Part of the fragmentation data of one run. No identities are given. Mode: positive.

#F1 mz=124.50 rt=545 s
MZ:
51.0221, 54.0437, 55.0538, 56.0485, 57.0471, 58.0639, 59.0488, 59.0716, 65.0374, 67.0526, 69.0692, 70.0643, 71.0491, 72.0801, 73.0642, 77.0383, 78.0378, 80.0496, 81.0696, 84.0772, 91.0533, 92.0537, 93.0333, 95.0696, 106.0624, 108.0805, 109.0096, 109.0715, 114.0645, 115.0541, 116.0725, 118.0874, 119.0899, 120.0840, 121.0286, 121.0676
rel_int:
9, 4, 8, 4, 6, 75, 33, 21, 28, 7, 5, 23, 6, 19, 18, 11, 4, 4, 10, 6, 12, 5, 8, 5, 9, 9, 11, 6, 7, 5, 4, 100, 6, 6, 10, 5

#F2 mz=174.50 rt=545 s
MZ:
59.0471, 67.0524, 69.0693, 70.0634, 73.0635, 77.0368, 81.0677, 84.9584, 91.0535, 92.0569, 93.0669, 103.0430, 105.0656, 109.1003, 115.0547, 117.0605, 120.0815, 130.0577, 132.0735, 133.0749, 135.0434, 135.1154, 137.0923, 149.0221, 152.0571, 153.1290, 157.0955, 158.1007, 159.0782, 160.0877, 162.0532, 162.1127, 163.0376, 163.1204, 165.0693, 170.0933
rel_int:
22, 17, 18, 20, 23, 18, 19, 25, 32, 20, 25, 22, 36, 17, 19, 17, 18, 19, 33, 21, 52, 19, 20, 77, 24, 21, 21, 29, 35, 18, 42, 100, 55, 31, 39, 43

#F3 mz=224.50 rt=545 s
MZ:
77.0386, 91.0517, 93.0689, 115.0539, 118.0639, 119.0485, 121.0622, 129.0671, 130.0647, 131.0699, 132.0795, 141.0042, 145.1031, 146.0576, 149.0227, 158.0270, 159.0622, 159.0899, 160.0735, 165.0552, 170.0598, 175.0761, 177.0574, 179.0693, 188.0707, 193.0856, 201.0459, 205.0919, 205.1555, 206.0808, 207.1600, 211.1310, 217.1040, 219.0558, 219.1739, 220.1778
rel_int:
20, 19, 24, 18, 59, 19, 20, 26, 63, 27, 25, 33, 29, 50, 100, 20, 35, 53, 41, 27, 39, 20, 20, 48, 67, 59, 36, 18, 89, 42, 28, 24, 25, 67, 19, 45

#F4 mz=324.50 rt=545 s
MZ:
59.0592, 111.1158, 112.8967, 114.8953, 120.0804, 121.0663, 159.0948, 177.0559, 189.0282, 197.9307, 199.1644, 207.0321, 239.0668, 249.0932, 253.1281, 255.1452, 271.1127, 301.1477, 302.1222, 303.2278, 304.1120, 305.1095, 307.1800, 309.1788, 311.1560, 313.0892, 313.1642, 314.1719, 315.0779, 315.2307, 317.1224, 319.1310, 321.1302, 321.2225, 322.9865
rel_int:
26, 36, 39, 29, 34, 43, 50, 29, 34, 100, 42, 27, 32, 26, 30, 39, 27, 97, 57, 33, 45, 28, 33, 58, 50, 36, 29, 39, 44, 29, 83, 46, 54, 44, 44

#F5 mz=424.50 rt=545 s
MZ:
133.0846, 147.0654, 177.1081, 185.1188, 207.0317, 219.1302, 221.0807, 221.1275, 225.0452, 233.1155, 249.1271, 295.0992, 296.1006, 305.1602, 341.0228, 352.2072, 369.1110, 385.1568, 387.1500, 392.1676, 399.2539, 402.1483, 405.1961, 407.1544, 408.1244, 409.1810, 410.2171, 413.2679, 414.2644, 415.2480, 416.2025, 418.2270, 419.2017, 421.2364
rel_int:
42, 39, 33, 48, 52, 52, 91, 45, 36, 36, 65, 100, 36, 38, 48, 35, 44, 51, 39, 37, 56, 33, 40, 50, 50, 67, 38, 55, 42, 53, 78, 47, 83, 96

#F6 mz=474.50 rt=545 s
MZ:
73.0449, 132.0995, 133.0850, 147.0641, 149.0505, 207.0313, 221.0870, 223.0732, 263.1345, 281.0472, 295.1035, 324.1439, 341.0161, 342.0172, 343.0166, 369.1216, 370.1219, 429.0887, 430.0830, 431.0807, 443.2836, 444.2929, 445.1134, 446.1172, 447.1251, 453.2171, 457.2670, 458.2852, 459.1701, 460.3046, 461.2212, 463.1491, 465.2600, 466.2682, 471.7299, 472.2407
rel_int:
18, 23, 16, 30, 16, 38, 35, 16, 17, 29, 28, 21, 100, 38, 29, 37, 19, 54, 16, 20, 94, 22, 79, 31, 30, 35, 22, 25, 18, 23, 17, 19, 80, 28, 25, 20

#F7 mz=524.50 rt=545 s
MZ:
133.0849, 147.0626, 221.0829, 269.0915, 281.0477, 282.0488, 283.0516, 299.0600, 326.9637, 415.0353, 416.0361, 417.0327, 467.2798, 488.3067, 498.2581, 501.2923, 503.0984, 504.1047, 507.2339, 508.2535, 509.2022, 509.2842, 510.2597, 517.2702, 517.3683, 518.3248, 519.1363, 520.1411, 520.2421, 520.3245, 521.1531, 521.2578
rel_int:
21, 22, 19, 12, 100, 31, 12, 11, 17, 27, 13, 12, 15, 10, 11, 20, 37, 17, 17, 15, 24, 11, 22, 12, 10, 15, 26, 17, 11, 14, 13, 10

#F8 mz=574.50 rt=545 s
MZ:
133.0853, 177.1123, 472.2297, 511.3165, 545.3286, 551.2189, 551.2979, 553.4152, 553.8282, 554.2416, 554.3338, 555.2689, 556.2249, 557.4467, 559.2387, 559.3676, 560.2332, 560.8150, 561.3976, 562.3406, 562.8480, 563.4214, 564.3634, 564.4361, 565.2389, 565.4195, 566.3731, 567.2761, 567.3206, 568.2539, 569.2833, 572.2883
rel_int:
29, 22, 25, 28, 41, 28, 44, 25, 40, 22, 39, 46, 33, 33, 31, 29, 22, 28, 46, 71, 22, 53, 42, 48, 25, 33, 22, 22, 42, 28, 100, 22

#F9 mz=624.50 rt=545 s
MZ:
177.0912, 221.0866, 281.0554, 339.2480, 355.0698, 356.0740, 357.0769, 574.3001, 598.3134, 601.4764, 603.7863, 604.3010, 606.3312, 606.8281, 607.3409, 607.4353, 609.4379, 610.1848, 610.2916, 610.4578, 611.1901, 612.1833, 613.1793, 613.4120, 615.2896, 615.4509, 616.4566, 617.3278, 617.4833, 617.8229, 618.3231, 618.4835, 619.4911, 620.4888, 621.4300, 622.3535
rel_int:
10, 17, 10, 11, 63, 20, 24, 14, 12, 10, 15, 21, 32, 29, 10, 18, 22, 100, 10, 12, 68, 58, 12, 13, 20, 28, 11, 29, 56, 15, 9, 23, 78, 33, 11, 20

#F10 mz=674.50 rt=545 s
MZ:
120.0815, 177.0882, 235.1093, 240.1357, 253.1214, 324.1575, 325.1617, 382.1742, 497.1982, 528.2367, 610.7537, 611.2458, 611.7515, 612.2358, 645.2542, 645.7542, 654.2625, 654.7665, 655.2690, 657.2834, 663.2696, 663.7687, 664.2653
rel_int:
63, 100, 19, 11, 32, 53, 12, 20, 30, 13, 25, 51, 10, 19, 11, 15, 52, 47, 25, 18, 51, 40, 23

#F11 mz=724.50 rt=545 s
MZ:
120.0819, 177.0876, 178.0910, 235.1088, 324.1577, 382.1759, 497.2031, 528.2453, 611.2439, 654.2646, 654.7658, 655.2675, 657.2910, 681.2734, 689.7827, 690.2830, 690.7777, 698.7872, 699.2874, 699.7913, 700.2928, 700.7853, 701.2646, 707.2966, 709.7808, 710.2792, 710.7831, 717.7674, 718.2667, 718.7665, 719.2665, 720.7720, 721.2728, 722.2748
rel_int:
32, 99, 12, 18, 47, 18, 26, 13, 26, 31, 31, 14, 14, 11, 14, 20, 11, 100, 90, 63, 28, 14, 13, 11, 51, 37, 18, 41, 45, 26, 13, 35, 26, 11

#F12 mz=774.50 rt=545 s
MZ:
698.7830, 745.1688, 750.7398, 751.2367, 752.2513, 752.8228, 755.7239, 756.2243, 756.7206, 757.2065, 757.3646, 758.2084, 758.2501, 758.3829, 758.7242, 759.2237, 759.7271, 760.2219, 761.2292, 761.3888, 761.7256, 762.2388, 762.3931, 762.7338, 763.4365, 764.2855, 765.2941, 766.7203, 767.2080, 767.7100, 768.2161, 769.7163, 770.2202, 770.7138, 771.7051
rel_int:
14, 14, 73, 34, 24, 16, 71, 48, 36, 14, 26, 14, 14, 22, 100, 95, 37, 26, 24, 51, 27, 16, 25, 18, 14, 56, 30, 54, 28, 28, 17, 44, 21, 21, 18

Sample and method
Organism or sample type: Homo sapiens
Acquired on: TripleTOF 5600+
Clinical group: NASH without carcinoma
Material: serum
Method: SWATH positive mode
Dataset: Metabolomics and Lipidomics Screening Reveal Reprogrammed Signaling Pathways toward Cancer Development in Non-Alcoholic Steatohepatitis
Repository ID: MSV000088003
